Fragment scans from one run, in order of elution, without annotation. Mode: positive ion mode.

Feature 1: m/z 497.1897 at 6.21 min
{"mass": [293.124,275.115,403.087,323.082,272.953,95.083,494.287,294.131,174.937,228.976,290.965,99.045,403.252,242.112], "intensity": [100,96,65,61,61,49,44,41,39,37,35,33,30,29]}

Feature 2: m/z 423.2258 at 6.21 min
{"mass": [198.990,113.132,180.975,403.283,151.152,199.994,189.165,223.085,171.112,302.934,400.759,269.133,283.192,369.194], "intensity": [100,24,15,10,9,9,8,8,8,7,7,7,7,7]}

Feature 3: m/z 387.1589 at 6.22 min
{"mass": [369.169,231.098,83.083,254.127,99.985,381.191,287.094,266.841,190.951,351.153,370.167,182.997,352.176,333.136], "intensity": [100,29,29,29,28,26,24,24,22,20,19,19,19,18]}

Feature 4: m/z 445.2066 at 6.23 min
{"mass": [220.971,333.097,202.961,334.101,443.313,443.269,315.081,302.301,405.342,271.923,253.918,339.664,204.952,249.160], "intensity": [100,65,55,20,17,14,12,12,10,10,10,9,9,9]}

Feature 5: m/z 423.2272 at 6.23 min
{"mass": [198.989,180.978,99.008,117.016,199.994,302.685,113.130,316.313,285.101,200.989,377.209,151.094,295.363,111.112], "intensity": [100,29,26,16,16,15,14,13,12,11,11,9,8,8]}

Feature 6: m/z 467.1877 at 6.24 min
{"mass": [355.084,311.093,385.291,465.254,465.321,350.896,103.075,79.053,165.090,356.079,155.070,197.102,459.754,189.168], "intensity": [100,88,73,57,44,42,41,38,37,32,31,28,28,27]}

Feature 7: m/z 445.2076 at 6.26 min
{"mass": [333.094,220.975,202.966,263.146,124.995,288.208,263.197,221.985,368.874,334.098,335.108,286.179,228.046,418.015], "intensity": [100,99,30,22,22,21,19,18,18,18,18,17,17,16]}

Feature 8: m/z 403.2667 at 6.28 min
{"mass": [314.127,344.138,301.094,401.259,233.032,249.150,209.052,401.293,240.972,369.309,192.110,267.187,243.092,266.085], "intensity": [100,96,95,94,78,76,73,69,67,66,63,63,61,56]}

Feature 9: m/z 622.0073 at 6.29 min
{"mass": [619.306,620.307,619.404,416.985,416.434,119.084,421.235,384.413,567.786,85.066,620.411,459.830,432.771,620.367], "intensity": [100,89,45,18,18,17,16,15,15,15,15,15,14,14]}

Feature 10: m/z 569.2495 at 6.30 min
{"mass": [489.306,567.209,490.323,133.081,446.281,243.160,331.217,295.113,259.821,333.156,353.253,320.240,231.140,567.253], "intensity": [100,76,50,39,37,36,36,35,34,33,31,31,30,28]}

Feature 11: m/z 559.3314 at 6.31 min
{"mass": [371.237,541.333,357.234,227.128,397.221,125.100,559.333,189.111,372.250,89.062,329.815,117.100,291.243,469.150], "intensity": [100,37,31,29,29,27,26,24,24,23,23,21,21,21]}

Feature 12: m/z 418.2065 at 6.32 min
{"mass": [381.390,272.152,339.175,285.163,292.112,232.936,101.057,343.883,335.162,369.215,398.853,294.362,221.036,235.765], "intensity": [100,98,84,79,78,75,74,73,69,68,64,63,62,62]}

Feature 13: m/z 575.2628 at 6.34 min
{"mass": [573.410,573.354,323.975,467.848,171.095,460.316,131.008,235.117,223.132,370.206,250.900,531.277,330.238,395.122], "intensity": [100,69,61,60,55,52,51,50,50,50,49,49,47,46]}

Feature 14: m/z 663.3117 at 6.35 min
{"mass": [543.382,483.366,661.420,510.728,544.405,269.197,319.097,483.304,177.118,463.257,477.372,532.430,287.151,493.309], "intensity": [100,54,38,34,32,29,29,28,27,26,25,25,25,25]}

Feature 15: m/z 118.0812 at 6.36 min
{"mass": [88.486,112.952], "intensity": [100,42]}

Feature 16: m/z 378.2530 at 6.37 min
{"mass": [140.038,361.274,124.044,285.184,94.029,107.087,191.061,133.083,163.031,247.082,367.182,306.851,376.248,360.865], "intensity": [100,11,11,11,9,9,8,8,8,8,8,8,8,7]}

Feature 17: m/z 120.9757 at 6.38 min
{"mass": [84.959,99.510,101.522,102.961], "intensity": [100,40,29,19]}

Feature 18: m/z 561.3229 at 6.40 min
{"mass": [561.325,506.272,556.992,277.176,505.306,559.030,147.118,559.394,225.066,461.261,179.065,178.091,187.153,516.420], "intensity": [100,53,49,49,48,47,46,46,44,44,43,42,42,41]}

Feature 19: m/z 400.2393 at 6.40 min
{"mass": [309.279,398.358,99.079,339.172,351.173,162.017,377.715,335.152,259.145,234.228,355.211,247.087,239.177,265.107], "intensity": [100,94,31,26,25,24,23,22,22,21,21,21,20,19]}

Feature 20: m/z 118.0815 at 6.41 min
{"mass": [118.085,118.109], "intensity": [100,21]}

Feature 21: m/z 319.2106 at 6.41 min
{"mass": [285.247,232.937,262.913,227.098,290.897,317.143,247.237,151.095,293.087,175.147,259.054,317.234,283.260], "intensity": [100,93,86,80,79,79,65,62,54,51,51,46,43]}

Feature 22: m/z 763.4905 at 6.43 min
{"mass": [761.464,461.343,277.162,760.466,294.912,747.452,760.387,295.130,603.308,303.108,387.210,428.243,721.410,761.402], "intensity": [100,54,48,48,46,44,43,42,41,39,39,38,38,37]}

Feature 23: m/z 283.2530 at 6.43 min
{"mass": [109.102,265.249,227.878,245.895,95.044,240.268,95.085,257.097,248.870,263.902,153.127,253.109,253.154,79.035], "intensity": [100,90,81,54,50,49,47,43,40,38,36,36,16,12]}

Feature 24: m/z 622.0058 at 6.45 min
{"mass": [619.439,620.451,283.181,167.104,550.643,574.041,226.134,87.042,379.308,120.096,522.744,469.796,248.199,199.131], "intensity": [100,72,54,52,46,43,42,41,41,41,41,39,38,37]}

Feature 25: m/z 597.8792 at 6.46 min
{"mass": [596.369,595.388,271.076,399.219,403.186,101.056,505.796,569.110,562.322,353.128,365.145,177.111,431.134,342.231], "intensity": [100,82,70,70,62,61,60,58,57,54,50,47,47,45]}

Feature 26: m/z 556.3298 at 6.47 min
{"mass": [133.086,89.058,553.865,308.241,340.138,553.414,182.108,355.184,554.367,178.146,177.114,416.011,553.335,382.855], "intensity": [100,95,80,76,67,62,56,54,54,53,52,50,50,48]}

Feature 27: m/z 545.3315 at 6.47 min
{"mass": [133.090,377.208,89.057,251.077,520.304,333.189,542.352,543.331,414.682,189.043,447.811,275.117,449.301,254.876], "intensity": [100,100,90,88,77,74,69,56,55,52,52,50,50,48]}

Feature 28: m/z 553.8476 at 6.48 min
{"mass": [133.084,551.321,243.056,409.729,240.161,553.851,389.845,519.689,307.716,334.895,253.040,438.250,460.235,315.375], "intensity": [100,44,39,38,36,34,31,30,29,28,27,27,26,25]}

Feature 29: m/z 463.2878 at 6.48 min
{"mass": [111.120,461.282,439.208,454.209,223.137,359.867,355.179,391.139,199.098,323.225,109.094,131.073,191.065,348.292], "intensity": [100,83,77,77,74,70,68,66,66,66,64,64,56,56]}

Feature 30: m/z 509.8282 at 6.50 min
{"mass": [417.242,133.083,89.059,188.105,501.831,327.200,415.455,377.214,258.250,350.190,479.262,389.208,399.227,426.714], "intensity": [100,95,55,45,44,44,43,41,40,40,39,38,37,36]}

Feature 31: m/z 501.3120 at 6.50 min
{"mass": [133.086,89.058,499.387,221.136,499.269,188.099,348.400,295.207,395.235,333.197,378.231,207.062,294.202,167.120], "intensity": [100,88,54,43,39,37,35,32,30,30,29,28,28,28]}

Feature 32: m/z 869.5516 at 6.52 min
{"mass": [867.520,866.632,325.236,469.199,609.286,650.806,227.060,348.241,649.441,282.080,159.098,449.319,197.043,572.391], "intensity": [100,36,31,23,23,23,22,21,21,21,20,20,20,20]}

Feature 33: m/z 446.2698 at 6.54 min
{"mass": [444.335,443.274,443.337,380.682,443.777,116.004,207.056,352.247,405.693,169.195,373.316,429.342,179.121,313.891], "intensity": [100,45,38,29,25,25,24,24,23,22,20,20,20,20]}

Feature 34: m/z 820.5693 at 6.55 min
{"mass": [117.086,89.059,177.108,817.440,201.110,212.930,237.126,519.234,329.239,507.227,307.191,518.618,664.701,390.167], "intensity": [100,78,67,59,58,57,55,52,51,51,50,50,50,49]}

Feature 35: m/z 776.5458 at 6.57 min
{"mass": [759.562,773.779,715.519,773.554,433.095,649.696,184.068,448.238,451.850,649.364,337.067,291.163,357.275,263.150], "intensity": [100,88,73,69,64,62,59,56,55,54,53,53,53,51]}

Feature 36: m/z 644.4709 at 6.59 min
{"mass": [627.473,177.113,133.084,628.479,257.242,117.089,641.406,377.793,283.179,89.060,169.191,528.786,305.148,560.320], "intensity": [100,59,50,42,34,29,28,27,26,25,22,20,20,18]}

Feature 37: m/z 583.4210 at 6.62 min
{"mass": [177.109,133.086,257.243,213.224,371.224,415.258,283.174,419.394,496.073,350.874,375.852,479.308,179.123,301.286], "intensity": [100,95,77,61,59,53,51,46,46,45,41,35,35,35]}

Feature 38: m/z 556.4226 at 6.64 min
{"mass": [539.417,133.086,540.415,257.244,239.142,554.397,177.118,369.188,211.058,550.338,554.361,541.421,135.100,328.198], "intensity": [100,21,19,16,15,12,11,11,10,10,10,10,9,9]}

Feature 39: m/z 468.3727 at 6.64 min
{"mass": [451.363,133.086,452.365,283.174,301.270,257.245,240.156,178.112,239.151], "intensity": [100,18,15,14,4,4,4,3,3]}

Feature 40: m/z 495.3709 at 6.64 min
{"mass": [133.086,257.248,221.131,213.217,269.162,327.205,407.332,99.115,89.058,485.255,493.267,157.097,267.018,95.049], "intensity": [100,43,42,39,37,36,33,30,26,23,22,21,21,20]}

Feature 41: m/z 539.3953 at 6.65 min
{"mass": [283.261,215.124,537.312,191.940,224.139,484.704,221.140,257.249,213.136,389.254,177.115,288.918,537.369,264.155], "intensity": [100,55,44,42,41,41,39,37,37,37,35,35,35,33]}

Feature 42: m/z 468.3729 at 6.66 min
{"mass": [451.363,133.083,452.365,89.058,283.174,407.333,177.117,453.368,239.149,458.232,429.343,179.122,314.047,383.294], "intensity": [100,16,11,11,9,8,7,7,6,5,5,5,4,4]}

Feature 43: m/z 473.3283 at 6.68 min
{"mass": [185.133,471.343,262.152,97.065,117.937,471.787,105.073,471.290,83.049,231.097,171.013,85.097,308.818,203.176], "intensity": [100,63,38,37,36,34,34,34,33,33,30,30,30,29]}

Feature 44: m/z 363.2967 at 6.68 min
{"mass": [195.119,89.057,351.196,254.019,281.248,133.084,290.893,152.098,294.191,209.153,277.144,226.951,334.728,149.128], "intensity": [100,67,51,50,50,48,46,41,39,38,37,36,35,31]}

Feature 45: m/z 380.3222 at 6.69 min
{"mass": [363.306,133.086,357.995,224.164,360.232,358.703,364.310,315.100,116.984,325.122,131.000,349.700,308.900,363.406], "intensity": [100,22,14,12,10,10,9,9,7,7,7,6,6,6]}

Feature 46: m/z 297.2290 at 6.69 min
{"mass": [152.051,272.975,245.230,257.238,190.104,189.041,251.243,214.103,125.132,164.092,226.000,217.117], "intensity": [100,97,75,59,57,48,48,33,30,16,16,15]}

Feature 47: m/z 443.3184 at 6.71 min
{"mass": [333.109,315.099,179.064,178.115,216.125,299.151,189.125,325.126,227.129,361.172,441.368,420.233,425.357,196.075], "intensity": [100,63,51,49,41,39,37,37,35,35,33,30,29,29]}

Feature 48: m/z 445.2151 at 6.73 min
{"mass": [443.335,179.063,277.046,389.167,333.111,287.099,315.097,217.042,134.040,259.035,398.025,414.240,345.193,226.165], "intensity": [100,37,33,19,16,14,13,13,12,12,11,10,10,10]}

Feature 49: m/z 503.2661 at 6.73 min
{"mass": [501.381,501.341,109.106,369.198,248.085,283.256,387.240,184.061,389.067,265.140,305.192,238.090,401.255,424.211], "intensity": [100,96,88,80,78,73,73,70,70,69,69,65,65,64]}

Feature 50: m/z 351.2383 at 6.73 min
{"mass": [343.088,261.107,333.258,197.140,186.075,174.964,245.068,259.084,235.086,297.093,301.203,188.844,105.910], "intensity": [100,99,81,73,69,66,55,53,52,48,43,19,17]}

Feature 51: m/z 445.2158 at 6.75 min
{"mass": [443.332,389.164,145.060,191.182,153.132,259.029,311.882,213.055,442.725,177.056,226.187,430.218,355.218,409.191], "intensity": [100,18,13,13,12,12,12,11,11,11,10,10,9,9]}

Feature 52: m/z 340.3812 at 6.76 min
{"mass": [200.238,224.894,298.278,281.244,320.874,263.071,130.996,97.099,219.116,280.268,246.996,195.136,198.227,215.178], "intensity": [100,63,62,50,47,45,45,43,37,36,33,31,30,30]}

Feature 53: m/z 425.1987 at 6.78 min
{"mass": [386.882,361.287,414.700,197.125,249.096,365.201,388.230,367.176,231.089,330.237,162.017,366.192,149.131,239.238], "intensity": [100,77,75,73,69,69,68,67,60,56,55,52,50,45]}

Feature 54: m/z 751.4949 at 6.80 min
{"mass": [604.012,749.381,184.074,353.234,749.420,658.160,748.490,686.178,639.691,313.096,623.266,749.471,419.843,749.533], "intensity": [100,90,88,83,78,71,69,68,63,63,58,57,54,54]}

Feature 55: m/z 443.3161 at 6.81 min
{"mass": [425.299,294.690,118.096,299.164,199.067,238.911,395.193,291.244,119.047,432.887,260.920,269.217,270.235,121.099], "intensity": [100,59,58,55,49,47,47,46,43,42,40,40,39,39]}

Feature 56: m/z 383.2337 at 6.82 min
{"mass": [107.071,187.033,158.999,335.156,247.085,329.199,205.081,367.293,193.160,176.080,341.288,261.052,313.166,303.293], "intensity": [100,69,28,27,24,24,23,23,23,22,20,18,17,16]}

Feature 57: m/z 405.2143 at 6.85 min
{"mass": [325.268,151.150,347.192,264.115,326.264,281.249,386.366,194.102,221.920,259.024,273.140,332.915,326.286,123.114], "intensity": [100,15,13,13,11,10,9,9,8,8,8,8,8,7]}

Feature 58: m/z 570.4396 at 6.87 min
{"mass": [371.231,133.083,479.704,296.227,568.361,93.067,327.222,177.114,293.230,372.234,467.805,405.226,548.036,560.454], "intensity": [100,61,49,47,40,38,38,33,32,32,31,29,28,28]}

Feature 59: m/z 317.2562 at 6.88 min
{"mass": [225.216,299.253,226.229,95.084,315.230,299.302,123.079,249.186,261.244,315.155,139.109,215.173,113.144], "intensity": [100,90,56,34,32,23,21,21,20,18,17,17,7]}

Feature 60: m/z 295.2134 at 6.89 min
{"mass": [143.047,264.105,205.085,144.047,219.119,263.103,268.903,293.207,167.180,193.192,249.940,162.058,161.056,187.999], "intensity": [100,69,46,32,30,29,27,26,25,25,23,21,20,6]}

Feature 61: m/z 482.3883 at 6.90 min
{"mass": [283.174,465.380,177.114,359.246,133.082,283.221,480.307,284.175,139.150,263.089,281.159,149.092,475.212,368.886], "intensity": [100,21,12,9,8,8,8,7,7,7,7,6,6,6]}

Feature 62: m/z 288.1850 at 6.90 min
{"mass": [119.083,135.081,95.047,221.051,264.913,136.106,218.131,119.153], "intensity": [100,61,30,12,11,6,4,3]}

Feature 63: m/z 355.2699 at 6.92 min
{"mass": [123.114,336.692,332.313,337.283,246.238,81.069,203.186,218.070,264.134,109.100,349.312,283.192,313.843,262.831], "intensity": [100,72,66,65,61,52,52,52,52,50,49,48,48,47]}

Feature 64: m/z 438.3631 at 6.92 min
{"mass": [239.147,133.084,421.350,241.144,89.057,349.895,418.292,177.110,419.222,284.164,179.147,221.131,401.291,268.873], "intensity": [100,17,14,13,12,11,11,11,10,9,9,9,8,8]}

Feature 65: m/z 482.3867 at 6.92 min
{"mass": [283.176,284.183,301.196,273.103,325.170,403.267,404.186,416.711,361.096,122.954,377.214,383.175,293.138,254.087], "intensity": [100,45,43,42,42,39,39,38,36,36,34,32,32,32]}

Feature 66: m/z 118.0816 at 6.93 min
{"mass": [118.084,98.748], "intensity": [100,3]}

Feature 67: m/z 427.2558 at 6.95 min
{"mass": [347.311,151.094,89.057,167.139,255.007,84.088,99.046,259.172,379.193,275.171,99.115,339.394,251.076,265.245], "intensity": [100,33,31,30,26,24,22,22,22,21,20,19,17,17]}

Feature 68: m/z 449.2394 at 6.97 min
{"mass": [369.293,370.296,343.096,239.065,203.183,261.144,439.716,326.217,195.125,349.144,395.199,289.062,329.191,230.071], "intensity": [100,17,7,6,6,6,6,5,5,5,5,4,4,4]}

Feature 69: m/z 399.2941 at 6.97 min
{"mass": [153.070,333.150,358.213,351.198,350.870,283.120,311.290,184.069,291.116,302.899,381.254,269.062,255.084,348.992], "intensity": [100,94,85,84,79,77,77,59,57,51,50,48,46,35]}

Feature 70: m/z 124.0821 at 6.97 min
{"mass": [124.086,123.094], "intensity": [100,38]}

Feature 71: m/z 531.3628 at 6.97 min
{"mass": [529.355,303.183,304.184,321.204,514.388,231.114,339.173,513.378,192.148,495.372,472.235,471.238,529.192,410.722], "intensity": [100,67,21,20,18,17,17,17,16,15,15,14,13,13]}

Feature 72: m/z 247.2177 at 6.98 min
{"mass": [229.215,230.219,103.074,122.069,89.057,146.129,229.169], "intensity": [100,26,17,9,9,8,4]}

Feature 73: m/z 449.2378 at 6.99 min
{"mass": [369.294,370.301,371.296,446.929,331.067,269.194,254.940,209.066,217.071,274.933,390.255,279.013,370.453,137.095], "intensity": [100,24,11,9,8,8,7,7,7,6,6,6,6,6]}

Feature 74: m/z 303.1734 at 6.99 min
{"mass": [285.168,267.175,269.185,301.163,301.209,286.198,290.173,282.117,268.169], "intensity": [100,69,64,52,37,29,27,20,10]}

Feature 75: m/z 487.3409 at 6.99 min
{"mass": [485.254,485.106,466.224,469.319,485.306,239.127,465.246,144.929,226.893,485.367,133.102,278.277,310.114,307.253], "intensity": [100,85,60,60,55,51,51,48,43,40,39,38,36,35]}

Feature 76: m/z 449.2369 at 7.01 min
{"mass": [369.298,370.298,447.286,371.303,425.097,385.268,246.115,372.237,413.307,335.812,263.923,169.118,446.940,409.024], "intensity": [100,20,20,10,8,8,8,7,7,7,7,7,6,6]}

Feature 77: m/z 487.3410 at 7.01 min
{"mass": [485.115,300.178,121.100,347.306,468.362,394.692,449.370,485.294,263.170,391.337,292.897,149.128,289.083,452.518], "intensity": [100,40,36,36,30,30,30,29,28,28,27,24,24,23]}

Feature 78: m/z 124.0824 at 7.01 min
{"mass": [124.086,88.950], "intensity": [100,7]}

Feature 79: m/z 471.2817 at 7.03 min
{"mass": [391.338,107.086,469.153,138.132,223.203,345.719,343.242,392.352,109.066,426.268,181.053,124.091,97.067,189.041], "intensity": [100,25,17,16,15,14,14,14,14,14,13,12,12,12]}

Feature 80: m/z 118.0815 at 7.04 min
{"mass": [100.024], "intensity": [100]}

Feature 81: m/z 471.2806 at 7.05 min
{"mass": [391.341,195.120,392.346,393.344,469.326,452.982,133.083,296.077,285.274,395.174,446.736,385.191,277.212,226.211], "intensity": [100,20,18,11,10,9,9,8,8,7,7,6,6,6]}

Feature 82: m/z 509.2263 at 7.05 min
{"mass": [403.269,447.298,429.285,307.215,287.189,431.227,249.137,491.341,127.109,243.860,315.207,359.252,351.238,360.249], "intensity": [100,80,77,60,55,40,33,33,32,32,32,32,31,31]}

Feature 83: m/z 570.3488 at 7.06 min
{"mass": [89.059,509.258,359.247,333.188,567.363,177.109,559.901,448.303,360.442,85.114,377.218,169.199,109.061,515.264], "intensity": [100,95,85,78,71,62,59,58,57,52,52,48,47,47]}

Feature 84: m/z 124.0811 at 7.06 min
{"mass": [124.086,123.076,123.100], "intensity": [100,17,16]}

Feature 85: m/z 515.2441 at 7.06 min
{"mass": [513.359,435.365,395.312,314.129,85.102,197.227,327.197,495.338,171.143,272.858,316.222,493.323,513.317,381.241], "intensity": [100,69,63,41,37,33,32,30,29,28,28,27,27,25]}

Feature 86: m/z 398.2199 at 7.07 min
{"mass": [149.023,240.100,266.080,233.109,162.026,296.136,359.927,351.708,141.049,335.193,314.141,197.084,297.127,134.049], "intensity": [100,42,15,11,10,10,9,9,9,9,9,9,8,8]}

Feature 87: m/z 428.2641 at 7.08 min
{"mass": [162.019,233.236,196.109,347.307,409.349,410.902,423.683,342.720,410.422,97.065,163.007,392.235,327.124,313.262], "intensity": [100,16,16,15,15,13,13,12,11,11,10,10,10,9]}

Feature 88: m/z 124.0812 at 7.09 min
{"mass": [88.900], "intensity": [100]}

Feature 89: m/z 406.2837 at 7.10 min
{"mass": [140.037,141.038], "intensity": [100,6]}

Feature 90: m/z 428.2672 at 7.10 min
{"mass": [162.018,325.324,163.027,324.329,101.057,381.239,149.130,418.303,183.114], "intensity": [100,7,6,5,4,4,3,3,3]}

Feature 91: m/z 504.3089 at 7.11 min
{"mass": [501.376,462.260,501.318,444.251,89.058,502.375,395.743,502.333,498.255,144.069,501.794,97.097,395.257,221.150], "intensity": [100,94,65,37,36,33,32,31,29,28,26,26,24,23]}

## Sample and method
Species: Homo sapiens
Instrument: maXis
Sample: clinical group: healthy; method: C18 reverse phase, ESI positive, maXis; material: facial skin swab; extract: ethanol-water 1:1
Study: Shiseido skin samples
Tags: skin, beauty products
MassIVE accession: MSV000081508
